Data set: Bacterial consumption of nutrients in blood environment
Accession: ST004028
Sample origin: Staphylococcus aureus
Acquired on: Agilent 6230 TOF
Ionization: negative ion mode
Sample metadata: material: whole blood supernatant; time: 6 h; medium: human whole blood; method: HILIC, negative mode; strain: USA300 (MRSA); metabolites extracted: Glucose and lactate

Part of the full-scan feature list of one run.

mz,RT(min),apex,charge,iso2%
147.063,1.05,7.2e4,-,-
609.433,1.05,4.1e4,-,-
220.769,1.05,3.5e4,-,-
244.981,1.07,1.3e5,-,-
246.981,1.07,1.2e5,-,-
258.096,1.07,9.3e4,-,-
202.039,1.07,9.0e4,-,-
302.013,1.07,7.9e4,1,-
365.206,1.07,7.0e4,-,-
228.985,1.07,6.9e4,-,-
326.008,1.07,5.7e4,-,-
234.989,1.07,4.8e4,-,-
115.034,1.07,4.8e4,-,-
268.737,1.07,4.8e4,-,-
597.487,1.07,4.4e4,-,-
237.987,1.07,3.9e4,-,-
171.062,1.07,3.8e4,-,-
159.100,1.07,3.7e4,-,-
173.007,1.09,8.1e6,1,-
165.053,1.09,7.9e5,1,-
129.018,1.09,7.1e5,1,-
201.031,1.09,6.8e5,-,-
85.029,1.09,3.2e5,1,-
203.029,1.09,2.9e5,-,-
217.027,1.09,1.4e5,-,-
111.007,1.09,8.6e4,-,-
219.021,1.09,6.8e4,-,-
114.998,1.09,6.6e4,-,-
262.974,1.09,6.5e4,-,-
266.738,1.09,5.0e4,-,-
288.105,1.09,4.8e4,-,-
315.118,1.10,8.8e5,1,-
131.070,1.10,8.2e5,1,-
167.047,1.10,8.0e5,-,-
145.013,1.10,7.3e5,1,-
169.042,1.10,2.9e5,-,-
395.046,1.10,2.6e5,-,-
397.044,1.10,2.6e5,-,-
218.964,1.10,1.1e5,-,-
184.943,1.10,1.1e5,-,-
186.941,1.10,1.1e5,-,-
229.052,1.10,7.8e4,-,-
101.023,1.10,5.6e4,-,-
220.961,1.10,4.0e4,-,-
224.940,1.10,3.8e4,-,-
230.095,1.10,3.4e4,-,-
103.003,1.12,6.8e5,1,-
181.049,1.12,2.0e5,-,-
153.028,1.12,2.0e5,-,-
178.815,1.12,1.1e5,-,-
214.026,1.12,1.1e5,-,-
216.049,1.12,9.7e4,-,-
196.944,1.12,8.4e4,-,-
178.048,1.12,7.0e4,-,-
176.821,1.12,6.5e4,-,-
180.813,1.12,6.2e4,-,-
184.996,1.12,4.6e4,-,-
117.019,1.14,2.0e6,1,-
59.014,1.14,1.4e5,-,-
73.029,1.14,1.1e5,-,-
161.044,1.15,4.1e5,1,-
238.084,1.15,8.3e4,-,-
147.030,1.17,8.2e5,1,-
241.010,1.17,2.0e5,-,-
185.041,1.17,8.6e4,-,-
243.009,1.17,7.3e4,-,-
448.305,1.17,4.9e4,1,-
133.012,1.19,3.8e5,1,-
347.144,1.19,1.2e5,1,-
202.095,1.20,1.3e5,-,-
205.033,1.20,6.5e4,-,-
128.000,1.20,3.4e4,-,-
140.995,1.22,9.3e5,1,37
105.018,1.22,6.7e5,1,-
87.008,1.22,5.4e5,1,-
133.046,1.22,1.9e5,1,-
401.072,1.22,1.2e5,1,-
331.042,1.22,9.5e4,-,-
351.061,1.22,5.8e4,-,-
309.051,1.22,5.3e4,-,-
223.044,1.22,3.9e4,-,-
191.018,1.25,8.5e6,1,2
405.028,1.25,1.4e5,-,-
144.922,1.25,1.3e5,1,-
416.131,1.27,1.5e5,1,-
289.035,1.27,1.2e5,-,-
448.305,1.27,5.0e4,-,-
137.022,1.27,4.2e4,-,-
216.053,1.27,4.2e4,-,-
187.040,1.29,5.9e6,1,2
89.023,1.29,3.0e6,1,-
124.999,1.29,2.9e6,1,33
186.044,1.29,1.5e6,-,-
149.009,1.29,3.8e5,1,-
207.046,1.29,2.1e5,-,-
206.051,1.29,5.4e4,-,-
1108.043,1.29,3.8e4,1,-
484.281,1.29,3.4e4,-,-
119.034,1.30,3.2e5,-,-
183.040,1.30,1.0e5,-,-
175.025,1.32,8.9e5,1,-
211.000,1.32,3.2e5,-,-
177.037,1.32,1.9e5,-,-
155.010,1.32,1.8e5,1,28
353.073,1.32,5.2e4,-,-
299.080,1.32,4.9e4,-,-
443.177,1.32,4.5e4,1,-
350.083,1.32,3.9e4,-,-
160.059,1.34,1.3e5,-,-
311.069,1.34,1.3e5,1,-
196.037,1.34,7.2e4,-,-
390.176,1.34,4.9e4,-,-
313.076,1.34,4.0e4,-,-
271.068,1.34,3.6e4,-,-
232.051,1.34,3.5e4,-,-
955.972,1.35,1.2e6,-,-
135.028,1.35,7.3e5,1,-
370.160,1.35,1.9e5,-,-
174.038,1.35,1.6e5,-,-
279.087,1.35,1.5e5,-,-
190.018,1.35,1.4e5,-,-
958.971,1.35,9.5e4,-,-
319.061,1.35,7.6e4,-,-
320.062,1.35,6.6e4,-,-
499.204,1.35,4.6e4,1,43
234.056,1.35,4.2e4,-,-
417.146,1.35,4.1e4,-,-
144.029,1.35,3.9e4,-,-
130.047,1.35,3.8e4,-,-
432.143,1.35,3.6e4,-,-
246.061,1.35,3.5e4,-,-
483.242,1.35,3.5e4,-,-
289.099,1.35,3.4e4,-,-
128.034,1.37,2.4e6,1,-
164.010,1.37,2.2e6,-,-
257.076,1.37,9.2e5,1,-
166.008,1.37,7.4e5,-,-
277.094,1.37,3.5e5,1,-
376.162,1.37,2.5e5,-,-
178.839,1.37,2.0e5,-,-
356.145,1.37,1.9e5,-,-
149.041,1.37,1.7e5,1,-
378.159,1.37,1.0e5,-,-
241.117,1.37,1.0e5,-,-
469.228,1.37,9.3e4,-,-
377.160,1.37,8.5e4,-,-
242.028,1.37,8.0e4,-,-
275.088,1.37,7.9e4,-,-
248.074,1.37,5.3e4,-,-
222.789,1.37,5.3e4,-,-
185.993,1.37,4.4e4,-,-
224.788,1.37,4.1e4,-,-
403.137,1.37,3.5e4,-,-
82.971,1.39,3.5e6,1,1
197.806,1.39,1.0e6,-,-
195.809,1.39,8.3e5,-,-
263.079,1.39,7.9e5,1,38
199.803,1.39,5.5e5,1,23
132.867,1.39,5.1e5,-,-
200.096,1.39,2.2e5,1,70
146.044,1.39,1.9e5,-,-
174.837,1.39,1.7e5,-,-
172.840,1.39,1.6e5,-,-
176.838,1.39,1.6e5,-,-
362.147,1.39,1.6e5,-,-
153.867,1.39,1.3e5,1,69
182.022,1.39,1.1e5,-,-
455.213,1.39,8.6e4,-,-
180.837,1.39,8.0e4,-,-
295.052,1.39,7.6e4,-,-
92.927,1.39,7.4e4,-,-
185.030,1.39,6.3e4,-,-
160.840,1.39,5.8e4,-,-
193.813,1.39,5.2e4,-,-
70.945,1.39,4.8e4,-,-
94.924,1.39,4.7e4,-,-
388.123,1.39,4.1e4,-,-
228.104,1.39,3.6e4,-,-
81.977,1.40,1.3e5,-,-
162.837,1.40,6.2e4,-,-
254.076,1.40,5.7e4,-,-
209.807,1.40,4.0e4,-,-
957.969,1.42,4.6e5,-,-
956.974,1.42,2.7e5,-,-
348.131,1.42,1.7e5,1,41
495.301,1.42,6.2e4,1,44
169.832,1.42,6.0e4,-,-
167.835,1.42,3.9e4,-,-
179.054,1.44,3.7e5,-,-
243.060,1.44,1.6e5,1,-
323.041,1.44,5.3e4,-,-
170.832,1.47,2.1e6,-,-
172.830,1.47,1.7e6,1,49
168.834,1.47,1.3e6,-,-
171.831,1.47,1.3e5,-,-
425.107,1.47,3.9e4,-,-
335.048,1.49,5.4e5,1,-
202.996,1.49,1.6e5,1,38
359.049,1.49,1.3e5,1,-
347.083,1.49,8.0e4,-,-
199.968,1.49,4.0e4,-,-
367.996,1.49,3.4e4,-,-
134.889,1.50,7.9e5,-,-
167.019,1.50,3.6e5,1,-
209.029,1.50,1.6e5,-,-
296.062,1.50,8.1e4,-,-
377.058,1.50,7.7e4,-,-
363.078,1.50,4.3e4,-,-
358.047,1.50,4.0e4,-,-
235.045,1.50,3.9e4,-,-
233.016,1.52,3.1e5,-,-
323.076,1.52,1.4e5,1,-
207.013,1.52,1.2e5,-,-
367.102,1.52,9.6e4,-,-
379.069,1.52,8.2e4,-,-
383.090,1.52,3.8e4,-,-
226.011,1.54,1.7e6,-,-
287.993,1.54,2.2e5,-,-
138.972,1.54,1.1e5,-,-
252.986,1.54,9.0e4,-,-
187.005,1.54,7.0e4,-,-
133.990,1.54,6.9e4,-,-
254.980,1.54,4.9e4,-,-
553.292,1.54,4.1e4,-,-
96.969,1.55,9.8e5,-,-
168.980,1.55,3.9e5,1,-
580.909,1.55,1.4e5,1,-
289.000,1.55,8.6e4,-,-
297.046,1.55,8.1e4,-,-
244.022,1.55,6.6e4,-,-
112.936,1.55,6.5e4,-,-
304.990,1.55,5.8e4,-,-
678.887,1.55,4.9e4,-,-
454.124,1.55,4.5e4,-,-
482.933,1.55,3.5e4,-,-
132.946,1.57,1.1e6,-,-
210.963,1.57,1.9e5,-,-
325.078,1.57,1.0e5,-,-
231.965,1.57,5.8e4,-,-
263.075,1.57,5.1e4,-,-
423.059,1.57,4.6e4,-,-
539.276,1.57,3.8e4,1,-
134.941,1.59,4.6e5,-,-
510.857,1.59,5.2e4,-,-
208.953,1.59,3.6e4,-,-
412.880,1.60,1.2e5,-,-
630.816,1.60,4.5e4,-,-
222.966,1.62,3.3e5,-,-
124.990,1.62,2.5e5,1,-
136.889,1.62,2.3e5,-,-
352.047,1.62,1.1e5,-,-
192.956,1.62,8.4e4,-,-
225.004,1.62,8.2e4,-,-
305.047,1.62,5.0e4,-,-
94.980,1.62,4.4e4,-,-
263.994,1.64,1.5e5,-,-
254.068,1.64,1.2e5,-,-
166.015,1.64,9.5e4,-,-
1055.893,1.64,8.4e4,-,-
257.073,1.64,5.8e4,-,-
514.281,1.64,3.8e4,1,-
1057.896,1.64,3.5e4,1,-
355.053,1.65,1.6e5,1,-
453.032,1.65,6.0e4,-,-
402.995,1.65,5.9e4,-,-
569.253,1.65,4.9e4,1,17
460.950,1.67,2.3e5,-,-
341.038,1.67,1.6e5,1,5
243.059,1.67,9.4e4,-,-
439.015,1.67,6.5e4,1,-
555.244,1.67,3.9e4,1,-
362.973,1.69,6.8e5,1,3
144.922,1.69,5.3e5,1,4
264.996,1.69,3.9e5,1,-
433.025,1.70,2.9e5,1,-
621.226,1.70,6.6e4,1,-
1065.925,1.70,6.0e4,1,-
115.919,1.70,5.1e4,-,-
601.053,1.70,3.5e4,1,-
335.048,1.72,5.8e5,1,-
491.230,1.74,3.3e5,1,-
505.245,1.74,2.4e5,1,-
477.215,1.74,1.3e5,1,-
519.257,1.74,8.8e4,1,-
263.016,1.74,7.4e4,-,-
527.242,1.74,4.5e4,1,-
383.095,1.74,4.5e4,1,-
364.055,1.75,5.0e5,1,-
277.032,1.75,3.3e5,-,-
179.054,1.75,1.9e5,-,-
297.047,1.75,1.7e5,1,-
479.196,1.75,1.5e5,1,-
493.214,1.75,1.4e5,1,-
511.246,1.75,1.2e5,1,22
507.228,1.75,1.0e5,-,-
525.259,1.75,1.0e5,1,-
395.029,1.75,1.0e5,-,-
313.043,1.75,9.0e4,1,-
521.231,1.75,6.6e4,1,-
465.180,1.75,6.6e4,1,-
333.058,1.75,5.6e4,-,-
289.018,1.75,5.3e4,-,-
165.036,1.75,5.0e4,-,-
497.230,1.75,4.9e4,1,-
640.324,1.75,4.7e4,1,-
541.255,1.75,4.4e4,1,-
654.339,1.75,3.9e4,-,-
375.014,1.75,3.6e4,-,-
311.167,1.77,6.4e5,1,7
325.182,1.77,5.1e5,1,7
199.037,1.77,4.8e5,1,35
339.198,1.77,1.7e5,1,9
226.054,1.77,1.5e5,-,-
152.994,1.77,9.3e4,-,-
235.046,1.77,7.7e4,-,-
262.065,1.77,6.8e4,-,-
242.049,1.77,6.4e4,-,-
149.008,1.77,5.0e4,-,-
475.231,1.77,4.7e4,1,-
487.128,1.77,4.3e4,-,-
217.028,1.77,4.3e4,-,-
321.023,1.77,3.9e4,-,-
535.232,1.77,3.9e4,1,-
461.214,1.77,3.5e4,1,-
193.025,1.77,3.4e4,-,-
297.151,1.79,2.5e5,1,8
250.971,1.79,2.1e5,-,-
195.046,1.79,1.7e5,-,-
396.130,1.79,1.2e5,-,-
215.033,1.79,1.1e5,-,-
426.128,1.79,1.0e5,1,-
272.923,1.79,5.3e4,-,-
238.918,1.79,3.7e4,-,-
872.306,1.79,3.6e4,1,-
261.036,1.79,3.4e4,-,-
196.027,1.80,8.0e5,1,6
393.065,1.80,1.2e5,1,-
254.912,1.80,1.0e5,-,-
327.058,1.80,7.4e4,-,-
336.888,1.80,4.4e4,-,-
256.912,1.80,4.4e4,-,-
664.258,1.80,3.9e4,1,-
524.106,1.80,3.4e4,-,-
352.889,1.82,8.6e4,-,-
650.231,1.82,6.3e4,1,16
491.040,1.82,5.5e4,1,-
452.106,1.82,5.3e4,-,-
425.036,1.82,4.7e4,-,-
391.981,1.84,7.0e4,-,-
753.233,1.84,5.6e4,1,13
1065.925,1.90,4.7e4,1,13
769.109,1.90,3.6e4,-,-
649.152,1.92,7.0e4,-,-
390.899,1.94,5.7e5,-,-
551.174,1.94,3.2e5,1,-
610.798,1.94,2.6e5,1,9
510.857,1.94,1.1e5,-,-
488.876,1.94,6.3e4,-,-
735.335,1.94,3.8e4,1,-
512.822,1.95,3.3e5,1,14
412.881,1.95,1.4e5,-,-
411.019,1.95,9.2e4,-,-
292.922,1.97,6.3e6,1,3
194.944,1.97,3.4e6,1,3
78.958,1.97,1.6e5,-,-
423.160,1.99,1.3e6,1,9
395.128,1.99,6.1e5,-,-
437.175,1.99,4.6e5,1,9
254.913,1.99,1.3e5,-,-
334.880,1.99,1.3e5,1,-
352.889,1.99,1.1e5,1,34
176.935,1.99,1.0e5,-,-
318.884,1.99,7.1e4,-,-
592.235,1.99,6.5e4,1,-
432.855,1.99,6.3e4,-,-
272.923,1.99,5.9e4,-,-
256.911,1.99,5.6e4,-,-
336.884,1.99,5.5e4,-,-
414.850,1.99,4.4e4,-,-
438.031,1.99,4.3e4,-,-
409.144,2.00,1.6e6,1,8
311.167,2.00,5.7e5,1,7
325.183,2.00,4.6e5,1,8
199.036,2.00,2.3e5,1,35
297.151,2.00,2.3e5,1,7
196.893,2.00,2.1e5,-,-
226.055,2.00,1.0e5,-,-
493.171,2.00,1.0e5,-,-
591.146,2.00,5.5e4,-,-
397.128,2.00,5.1e4,-,-
261.036,2.00,4.4e4,-,-
340.201,2.00,3.7e4,-,-
340.053,2.00,3.5e4,1,-
149.008,2.00,3.4e4,-,-
196.027,2.04,7.3e5,-,-
294.004,2.05,1.2e6,1,7
489.958,2.05,8.2e4,-,-
231.941,2.05,4.8e4,-,-
609.916,2.07,4.1e4,-,-
393.065,2.09,9.2e4,-,-
